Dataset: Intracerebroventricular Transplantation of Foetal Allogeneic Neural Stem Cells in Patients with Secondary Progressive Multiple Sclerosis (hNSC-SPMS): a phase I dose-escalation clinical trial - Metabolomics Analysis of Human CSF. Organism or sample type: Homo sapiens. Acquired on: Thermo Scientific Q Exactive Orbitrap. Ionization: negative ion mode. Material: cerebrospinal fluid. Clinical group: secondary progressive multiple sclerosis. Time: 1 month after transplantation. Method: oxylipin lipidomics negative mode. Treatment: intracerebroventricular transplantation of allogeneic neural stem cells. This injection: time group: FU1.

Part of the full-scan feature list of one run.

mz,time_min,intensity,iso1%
299.1501,2.18,3.4e4,-
541.2657,2.18,2.3e4,-
200.8804,2.18,2.1e4,-
349.9173,2.18,2.0e4,-
113.0595,2.18,1.9e4,-
301.1294,2.18,1.9e4,-
310.9631,2.19,5.1e4,-
359.9460,2.19,4.4e4,-
321.9998,2.19,2.8e4,-
155.0704,2.19,2.6e4,-
335.8885,2.19,2.3e4,-
315.9290,2.19,1.8e4,-
141.0910,2.19,1.8e4,-
355.9874,2.20,6.2e4,-
313.1293,2.20,2.2e4,-
267.1239,2.20,1.8e4,-
199.0971,2.20,5.0e4,-
211.0973,2.20,4.0e4,-
213.1129,2.21,5.2e4,-
422.0708,2.21,3.4e4,-
185.0996,2.21,3.1e4,-
315.1451,2.21,2.5e4,-
287.1507,2.21,2.1e4,-
348.0336,2.22,2.7e4,-
179.0706,2.22,2.5e4,-
142.9951,2.22,1.8e4,-
261.0152,2.22,6.8e4,-
168.9885,2.22,2.5e4,-
269.1396,2.23,2.4e4,-
311.1501,2.23,1.9e4,-
138.0185,2.24,6.4e4,-
144.0445,2.24,2.1e4,-
118.9256,2.25,7.4e4,-
145.0859,2.25,6.1e4,-
214.1445,2.25,5.9e4,-
153.0911,2.25,3.8e4,-
255.1240,2.25,3.5e4,-
171.0192,2.25,3.1e4,-
539.2498,2.25,2.9e4,-
646.1312,2.25,1.8e4,-
187.0969,2.25,2.4e5,-
171.1018,2.25,2.2e5,-
277.0156,2.25,2.0e5,-
242.0376,2.25,1.9e5,-
296.9586,2.25,8.5e4,-
331.9242,2.25,6.4e4,-
485.9776,2.25,5.9e4,-
209.0788,2.25,5.1e4,-
285.0035,2.25,5.0e4,-
298.9542,2.25,4.7e4,-
459.9989,2.25,4.5e4,-
500.0903,2.25,3.3e4,-
255.1965,2.25,3.3e4,-
344.9602,2.25,3.2e4,-
507.9595,2.25,3.0e4,-
330.9261,2.25,2.8e4,-
112.9980,2.25,2.7e4,-
323.9617,2.25,2.7e4,-
327.1450,2.25,2.5e4,-
204.9660,2.25,2.4e4,-
294.9586,2.25,2.4e4,-
411.9496,2.25,2.0e4,-
301.1662,2.25,2.0e4,-
367.9009,2.25,1.9e4,-
139.0753,2.25,1.9e4,-
256.2362,2.25,1.8e4,-
160.9729,2.25,1.8e4,-
535.9966,2.26,2.0e5,46
226.0064,2.26,1.8e5,-
339.9558,2.26,1.5e5,-
287.0445,2.26,1.5e5,-
243.0356,2.26,1.5e5,-
329.9272,2.26,1.5e5,-
227.0041,2.26,1.4e5,-
343.9618,2.26,1.3e5,-
223.3750,2.26,1.2e5,-
657.1582,2.26,9.4e4,44
291.0160,2.26,9.1e4,-
279.0127,2.26,9.0e4,-
311.0028,2.26,7.0e4,-
340.9645,2.26,6.5e4,-
309.0140,2.26,6.1e4,-
331.0088,2.26,5.0e4,-
297.9564,2.26,4.2e4,-
551.1480,2.26,4.0e4,-
283.0862,2.26,3.9e4,-
324.9916,2.26,3.6e4,-
333.9330,2.26,3.6e4,-
342.9641,2.26,3.4e4,-
267.0723,2.26,3.0e4,-
331.0712,2.26,2.9e4,-
297.2437,2.26,2.6e4,-
364.9460,2.26,2.6e4,-
329.1609,2.26,2.6e4,-
278.0146,2.26,2.5e4,-
234.9110,2.26,2.3e4,-
263.0086,2.26,2.1e4,-
371.1710,2.26,2.1e4,-
232.9883,2.26,2.0e4,-
647.1291,2.26,2.0e4,-
288.0441,2.26,1.9e4,-
104.9525,2.26,1.9e4,-
137.8912,2.26,1.8e4,-
401.1818,2.26,1.8e4,-
222.6837,2.27,5.1e4,-
167.0192,2.27,4.7e4,-
365.9036,2.27,2.7e4,-
267.9288,2.27,2.5e4,-
179.9355,2.27,2.0e4,-
345.9589,2.27,1.9e4,-
341.1605,2.27,1.8e4,-
257.1032,2.27,4.4e4,-
207.9307,2.27,3.3e4,-
273.1352,2.27,3.3e4,-
239.0905,2.27,2.9e4,-
744.1406,2.27,2.8e4,-
335.9606,2.27,2.3e4,-
154.9952,2.27,1.9e4,-
168.0657,2.27,1.9e4,-
125.0960,2.28,3.1e4,-
188.1002,2.28,2.6e4,-
129.9746,2.28,2.1e4,-
567.0885,2.29,2.6e4,-
339.9195,2.29,1.9e4,-
245.1394,2.29,3.9e4,-
313.1660,2.29,2.2e4,-
151.0391,2.29,2.0e4,-
127.0753,2.29,2.0e4,-
446.0850,2.30,3.8e4,-
229.0688,2.30,2.0e4,-
156.9982,2.31,3.2e4,-
226.9659,2.31,1.9e4,-
395.9918,2.32,2.0e4,-
404.0048,2.32,1.9e4,-
297.0751,2.32,2.5e5,-
299.0720,2.32,1.0e5,-
150.9877,2.32,7.5e4,-
406.0208,2.32,7.0e4,-
361.0234,2.32,6.9e4,-
341.0647,2.32,5.1e4,-
323.0542,2.32,4.7e4,-
506.0367,2.32,4.6e4,-
363.0236,2.32,4.6e4,-
487.1829,2.32,4.5e4,-
576.1155,2.32,4.2e4,46
329.0734,2.32,3.3e4,-
351.0682,2.32,3.2e4,-
365.0192,2.32,2.6e4,-
172.1051,2.32,2.5e4,-
315.0835,2.32,2.4e4,-
385.9633,2.32,2.3e4,-
431.0108,2.32,2.2e4,-
353.9927,2.32,1.9e4,-
387.9604,2.32,1.8e4,-
364.0215,2.33,9.9e4,-
259.0827,2.33,5.0e4,-
351.1303,2.33,4.4e4,-
243.0878,2.33,2.6e4,-
305.0883,2.33,2.6e4,-
432.0090,2.33,2.4e4,-
149.0597,2.33,2.1e4,-
301.0058,2.34,1.4e5,-
300.0254,2.34,8.7e4,-
303.1453,2.34,4.5e4,-
282.9949,2.34,2.9e4,-
236.9120,2.34,2.6e4,-
302.0052,2.34,2.5e4,-
283.1554,2.34,2.3e4,-
303.0029,2.34,2.3e4,-
118.9256,2.34,7.3e4,-
301.0232,2.34,7.2e4,-
353.0136,2.34,3.0e4,-
316.9481,2.34,2.3e4,-
292.9953,2.34,2.3e4,-
210.9498,2.34,2.0e4,-
225.1240,2.34,1.8e4,-
178.9931,2.34,1.8e4,-
148.9791,2.35,3.0e4,-
239.9029,2.35,2.7e4,-
261.5374,2.35,2.2e4,-
164.9302,2.35,2.1e4,-
257.1395,2.36,6.0e4,-
171.9460,2.37,2.1e4,-
227.1285,2.38,4.5e4,-
411.1579,2.40,1.7e5,25
645.1307,2.40,2.9e4,-
428.0927,2.40,2.0e4,-
127.0388,2.41,3.0e4,-
465.2125,2.41,1.8e4,-
235.9442,2.42,5.8e4,-
743.1400,2.42,3.8e4,-
137.0233,2.42,3.0e4,-
185.0421,2.42,2.8e4,-
732.1772,2.42,2.1e4,-
331.0089,2.42,8.6e4,-
222.6797,2.42,7.4e4,-
223.3746,2.42,6.6e4,-
309.0140,2.42,6.2e4,-
367.9005,2.42,5.0e4,-
342.9643,2.42,4.1e4,-
